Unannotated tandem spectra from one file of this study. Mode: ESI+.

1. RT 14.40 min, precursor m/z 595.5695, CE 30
DOMINANT: m/z 595.569 / 549.883 / 550.217 / 120.079
MAJOR: m/z 482.651 / 527.268 / 589.896 / 110.069 / 542.187 / 218.968 / 72.079 / 550.551 / 440.142 / 454.139 / 544.210 / 483.152
MINOR: m/z 337.670 / 70.063 / 590.229 / 589.566 / 542.689 / 421.987 / 544.542 / 325.097 / 556.185 / 135.001 / 543.878 / 390.209 / 528.271 / 156.075 / 240.132 / 556.688 / 440.236 / 439.999 / 537.277 / 543.190

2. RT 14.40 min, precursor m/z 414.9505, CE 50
DOMINANT: m/z 139.012
MAJOR: m/z 218.969 / 177.007
MINOR: m/z 248.974 / 185.012 / 89.059 / 70.064 / 158.996 / 56.964 / 121.064 / 84.959 / 149.011 / 140.016 / 131.001 / 134.996 / 288.947 / 146.996

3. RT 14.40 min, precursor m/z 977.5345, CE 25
DOMINANT: m/z 244.166
MAJOR: m/z 663.309 / 568.345 / 356.145 / 493.204 / 70.065 / 358.209 / 218.970 / 635.314 / 325.187
MINOR: m/z 226.155 / 664.311 / 341.181 / 639.381 / 227.103 / 465.209 / 526.251 / 245.169 / 129.102 / 110.071 / 267.109 / 147.113 / 569.347 / 551.320 / 494.207 / 143.118 / 84.081 / 171.113 / 636.317 / 72.081

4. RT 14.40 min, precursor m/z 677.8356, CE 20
DOMINANT: m/z 274.090
MAJOR: m/z 292.101 / 204.085
MINOR: m/z 186.074 / 167.031 / 275.093 / 197.042 / 256.080 / 215.052 / 414.948 / 179.031 / 126.052 / 218.968

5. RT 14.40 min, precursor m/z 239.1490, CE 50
DOMINANT: m/z 56.965 / 89.060
MAJOR: m/z 84.960 / 55.935
MINOR: m/z 210.922 / 198.001 / 90.948 / 72.937 / 102.970 / 91.054 / 67.054 / 174.985 / 51.940 / 55.054 / 178.228 / 120.981 / 70.958 / 192.911

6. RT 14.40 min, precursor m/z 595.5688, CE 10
DOMINANT: m/z 595.569
TRACE: m/z 421.987 / 439.998 / 554.863

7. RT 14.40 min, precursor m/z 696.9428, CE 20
DOMINANT: m/z 662.343 / 662.544 / 662.143 / 662.744
MAJOR: m/z 662.944
MINOR: m/z 663.146 / 658.742 / 658.942 / 658.541 / 659.143

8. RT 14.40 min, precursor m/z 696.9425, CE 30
DOMINANT: m/z 215.139 / 129.102
MAJOR: m/z 86.097 / 595.285 / 101.071 / 197.128 / 638.801 / 102.055 / 695.342 / 84.045 / 563.285 / 595.786 / 639.303 / 84.081 / 606.802 / 353.181 / 225.123 / 332.664 / 663.343 / 243.134
MINOR: m/z 246.156 / 240.134 / 563.787 / 607.304 / 639.802 / 216.143 / 663.846 / 258.109 / 129.066 / 397.187 / 596.287 / 242.150 / 70.065 / 371.193 / 645.850 / 490.217

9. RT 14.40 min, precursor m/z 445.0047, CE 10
DOMINANT: m/z 421.988 / 439.999
MAJOR: m/z 445.000 / 422.991 / 421.083 / 403.073
MINOR: m/z 404.982 / 405.029 / 441.002 / 422.957 / 423.040 / 420.954 / 403.979 / 426.943 / 404.077 / 422.086 / 325.005

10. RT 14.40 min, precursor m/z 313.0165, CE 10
DOMINANT: m/z 290.000 / 271.990
MAJOR: m/z 248.900 / 308.011 / 266.911 / 290.995
MINOR: m/z 248.974 / 309.006 / 271.916 / 272.985 / 289.927 / 91.054 / 253.979 / 230.890 / 313.017

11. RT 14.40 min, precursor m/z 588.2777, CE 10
DOMINANT: m/z 588.277
TRACE: m/z 324.130

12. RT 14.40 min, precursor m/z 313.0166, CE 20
DOMINANT: m/z 248.974
MAJOR: m/z 248.900 / 266.984 / 290.000 / 230.963 / 266.911 / 271.990
MINOR: m/z 290.995 / 308.011 / 91.054 / 210.006 / 230.890

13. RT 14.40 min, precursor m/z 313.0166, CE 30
DOMINANT: m/z 248.974
MAJOR: m/z 185.012 / 230.963 / 266.984 / 248.900
MINOR: m/z 167.001 / 220.905 / 192.910 / 210.921 / 266.911 / 84.959 / 238.916 / 134.012 / 91.054 / 203.023

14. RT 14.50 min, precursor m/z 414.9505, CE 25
DOMINANT: m/z 218.969
MINOR: m/z 89.059 / 133.085

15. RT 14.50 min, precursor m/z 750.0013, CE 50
DOMINANT: m/z 86.097 / 189.087 / 126.055 / 217.082 / 102.055 / 231.124
MAJOR: m/z 60.045 / 110.072 / 154.050 / 120.081 / 84.045 / 171.077 / 173.129 / 173.092 / 209.104 / 256.093 / 201.087 / 159.077 / 187.072 / 129.102 / 56.050 / 144.066 / 207.113 / 155.082 / 201.124
MINOR: m/z 87.056 / 98.060 / 84.081 / 245.077 / 141.066 / 136.076 / 316.114 / 199.072 / 274.104 / 328.162 / 227.066

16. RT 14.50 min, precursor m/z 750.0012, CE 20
DOMINANT: m/z 217.082 / 189.087
MAJOR: m/z 288.119
MINOR: m/z 201.087 / 417.161 / 218.086 / 171.077 / 154.050 / 316.114 / 723.331 / 666.789 / 60.045 / 723.832

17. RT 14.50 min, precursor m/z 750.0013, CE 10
DOMINANT: m/z 750.001
MAJOR: m/z 217.082
MINOR: m/z 189.087 / 288.119
TRACE: m/z 417.161 / 218.085 / 666.789 / 532.189 / 667.289

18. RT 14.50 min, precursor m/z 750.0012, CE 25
DOMINANT: m/z 217.082 / 189.087
MAJOR: m/z 288.119
MINOR: m/z 201.087 / 171.077 / 154.050 / 316.114 / 218.086 / 60.045 / 173.092 / 126.055 / 417.162 / 190.091 / 723.331 / 102.055 / 270.109

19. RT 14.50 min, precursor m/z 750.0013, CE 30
DOMINANT: m/z 217.082 / 189.087
MAJOR: m/z 288.119 / 154.050 / 171.077 / 201.087
MINOR: m/z 126.055 / 316.114 / 173.092 / 86.097 / 60.045 / 102.055 / 218.086 / 328.162 / 201.124 / 274.103 / 369.177 / 190.091 / 270.109 / 385.135 / 110.072 / 254.150 / 256.093 / 144.066 / 498.219

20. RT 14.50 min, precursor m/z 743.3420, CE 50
DOMINANT: m/z 72.080 / 120.080 / 70.064
MAJOR: m/z 70.028 / 87.054
MINOR: m/z 84.043 / 110.070 / 183.148 / 88.038 / 102.054 / 112.086 / 177.101 / 240.133 / 169.060 / 129.101 / 230.076 / 55.053 / 121.083 / 195.087 / 113.070 / 185.055 / 115.086 / 73.083 / 277.140

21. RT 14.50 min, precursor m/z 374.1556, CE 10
DOMINANT: m/z 374.156
TRACE: m/z 176.081

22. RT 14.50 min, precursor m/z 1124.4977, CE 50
DOMINANT: m/z 231.124 / 217.082 / 110.072 / 189.087 / 86.097 / 102.055
MAJOR: m/z 209.104 / 201.087 / 129.103 / 84.045 / 120.081 / 173.092 / 126.055 / 171.077 / 136.076 / 84.081 / 154.050 / 56.050 / 60.045 / 199.072 / 181.109 / 256.093 / 173.129 / 155.082 / 245.077 / 159.077 / 316.114 / 207.113 / 252.098 / 227.066 / 187.072
MINOR: m/z 101.071 / 141.066 / 212.140 / 270.109 / 201.124

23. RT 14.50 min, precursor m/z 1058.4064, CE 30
DOMINANT: m/z 120.081 / 230.077
MAJOR: m/z 244.093 / 87.056 / 327.094 / 344.121
MINOR: m/z 473.163 / 226.083 / 310.067 / 253.118 / 373.136 / 213.051 / 241.082 / 187.072 / 177.103 / 102.055 / 334.140 / 88.040 / 326.111 / 212.067 / 309.083 / 202.083 / 369.104 / 359.120 / 355.125 / 342.093 / 456.136 / 259.093 / 332.125 / 267.150 / 298.104 / 216.098 / 262.119 / 70.029 / 185.056 / 417.177

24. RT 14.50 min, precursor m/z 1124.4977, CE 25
DOMINANT: m/z 217.082 / 328.162 / 288.119 / 316.114
MAJOR: m/z 532.188 / 456.257 / 201.087 / 514.178 / 585.214 / 603.226 / 417.162 / 672.247 / 690.257 / 785.331 / 603.291 / 189.087 / 209.104 / 110.072 / 387.151 / 823.379 / 385.136 / 470.224 / 1092.999 / 474.184 / 654.237 / 714.293 / 803.341 / 270.109
MINOR: m/z 399.151 / 403.146 / 456.174 / 539.292 / 274.104 / 498.220 / 310.151 / 786.334

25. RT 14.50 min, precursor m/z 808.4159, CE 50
DOMINANT: m/z 70.066
MAJOR: m/z 84.081 / 129.103 / 86.097
MINOR: m/z 72.081 / 98.061 / 227.103 / 84.045 / 199.108 / 141.103 / 126.055 / 195.113 / 120.081 / 102.056 / 218.970 / 184.074 / 167.118 / 71.069

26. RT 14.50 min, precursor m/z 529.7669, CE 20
DOMINANT: m/z 267.134 / 166.086
MAJOR: m/z 74.060 / 120.081 / 86.097
MINOR: m/z 447.227 / 520.762 / 268.138 / 167.090 / 521.263 / 249.123 / 252.109 / 447.729 / 493.252

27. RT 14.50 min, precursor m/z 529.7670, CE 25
DOMINANT: m/z 166.087 / 267.134 / 74.060
MAJOR: m/z 120.081 / 86.097 / 252.109
MINOR: m/z 268.138 / 380.168 / 249.123 / 493.252 / 167.090 / 447.227 / 221.129 / 272.161 / 215.139 / 419.229

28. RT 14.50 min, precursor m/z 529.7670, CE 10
DOMINANT: m/z 529.767
MAJOR: m/z 267.134 / 166.086 / 447.227
MINOR: m/z 520.761 / 447.729 / 521.263 / 268.138
TRACE: m/z 437.239 / 167.090 / 448.230 / 120.081 / 511.756

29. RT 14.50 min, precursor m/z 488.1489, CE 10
DOMINANT: m/z 488.148
TRACE: m/z 464.979 / 446.969

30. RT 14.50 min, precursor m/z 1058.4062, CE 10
DOMINANT: m/z 1058.405
MINOR: m/z 806.294 / 602.204 / 953.364
TRACE: m/z 789.268 / 586.250 / 936.338 / 659.226 / 807.299 / 473.162 / 954.363

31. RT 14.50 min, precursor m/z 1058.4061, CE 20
DOMINANT: m/z 602.205 / 473.163 / 789.268 / 806.295 / 586.250
MAJOR: m/z 373.135 / 230.077 / 585.178 / 659.226 / 244.093 / 642.200 / 772.242 / 344.120 / 327.093 / 788.284 / 445.170 / 334.140 / 771.258 / 778.300 / 120.081 / 253.118 / 761.273 / 456.135 / 807.296 / 584.194
MINOR: m/z 575.209 / 481.208 / 577.225 / 488.162 / 936.337 / 790.271 / 715.294 / 603.206 / 625.173 / 624.190 / 704.252

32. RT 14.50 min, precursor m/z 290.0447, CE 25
DOMINANT: m/z 172.018 / 161.961
MAJOR: m/z 244.039 / 151.977 / 179.971 / 191.036 / 205.075 / 162.969 / 154.007
MINOR: m/z 234.055 / 158.976 / 95.086 / 166.867 / 227.059 / 248.974 / 198.034 / 203.059 / 221.047 / 173.026 / 203.036 / 227.037 / 134.997 / 134.974 / 247.085 / 133.966 / 168.102 / 206.959 / 243.914 / 86.096 / 244.191 / 223.085 / 249.100 / 185.026 / 245.070 / 182.039 / 116.963

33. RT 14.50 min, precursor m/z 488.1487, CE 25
DOMINANT: m/z 488.148 / 227.064
MAJOR: m/z 296.121
MINOR: m/z 294.106 / 228.067 / 312.116
TRACE: m/z 253.079 / 297.125

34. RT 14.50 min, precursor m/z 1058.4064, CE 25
DOMINANT: m/z 230.077 / 120.081 / 473.163 / 244.093 / 327.093
MAJOR: m/z 344.120 / 373.135 / 87.055 / 334.139 / 253.118 / 445.169 / 456.135 / 585.179 / 602.205 / 642.200 / 575.209 / 359.119 / 417.177 / 355.125 / 430.154 / 789.268 / 326.110 / 259.092
MINOR: m/z 659.228 / 446.168 / 625.173 / 226.082 / 624.189 / 310.067 / 316.113 / 455.151 / 761.272 / 567.168 / 369.104 / 772.243 / 187.071

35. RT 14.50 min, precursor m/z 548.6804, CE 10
DOMINANT: m/z 548.680
MINOR: m/z 548.544
TRACE: m/z 548.364 / 548.262

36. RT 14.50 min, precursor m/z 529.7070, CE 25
DOMINANT: m/z 120.081
MAJOR: m/z 106.050 / 253.118
MINOR: m/z 60.044 / 121.084 / 88.039

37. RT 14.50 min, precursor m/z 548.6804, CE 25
DOMINANT: m/z 548.680
MAJOR: m/z 120.081 / 540.169 / 87.055 / 505.164
MINOR: m/z 539.675 / 482.161 / 496.159 / 496.653 / 434.145 / 540.669 / 218.970 / 253.118 / 505.665 / 482.662 / 88.039
TRACE: m/z 230.077 / 264.268 / 491.659 / 497.153 / 530.529 / 106.050 / 60.044 / 492.160 / 133.086 / 531.163 / 89.060 / 541.169 / 352.165 / 503.307 / 121.084 / 70.065 / 506.166

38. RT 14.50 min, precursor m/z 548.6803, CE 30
DOMINANT: m/z 120.081
MAJOR: m/z 87.055 / 548.680 / 505.164 / 482.161
MINOR: m/z 88.039 / 482.661 / 540.169 / 496.653 / 230.077 / 253.118 / 505.665 / 434.145 / 539.675 / 218.970 / 121.084 / 264.269 / 496.160 / 60.044 / 106.050 / 511.109 / 497.153

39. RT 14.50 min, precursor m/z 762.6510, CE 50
DOMINANT: m/z 110.072 / 231.124 / 189.087 / 126.055 / 217.082
MAJOR: m/z 102.055 / 60.045 / 154.050 / 86.097 / 84.045 / 171.077 / 84.081 / 129.103 / 209.104 / 144.066 / 173.092
MINOR: m/z 87.056 / 120.081 / 232.128 / 98.061 / 70.066 / 181.109 / 184.074 / 201.087 / 56.050 / 155.082 / 136.076 / 120.066 / 83.061 / 85.029 / 172.061 / 136.087 / 101.071 / 218.086 / 153.066 / 159.077

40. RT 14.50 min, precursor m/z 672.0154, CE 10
DOMINANT: m/z 672.349 / 672.182
MAJOR: m/z 672.015

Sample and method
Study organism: Homo sapiens
Title: Recurrent unidentified spectra of human plasma (consensus spectra)
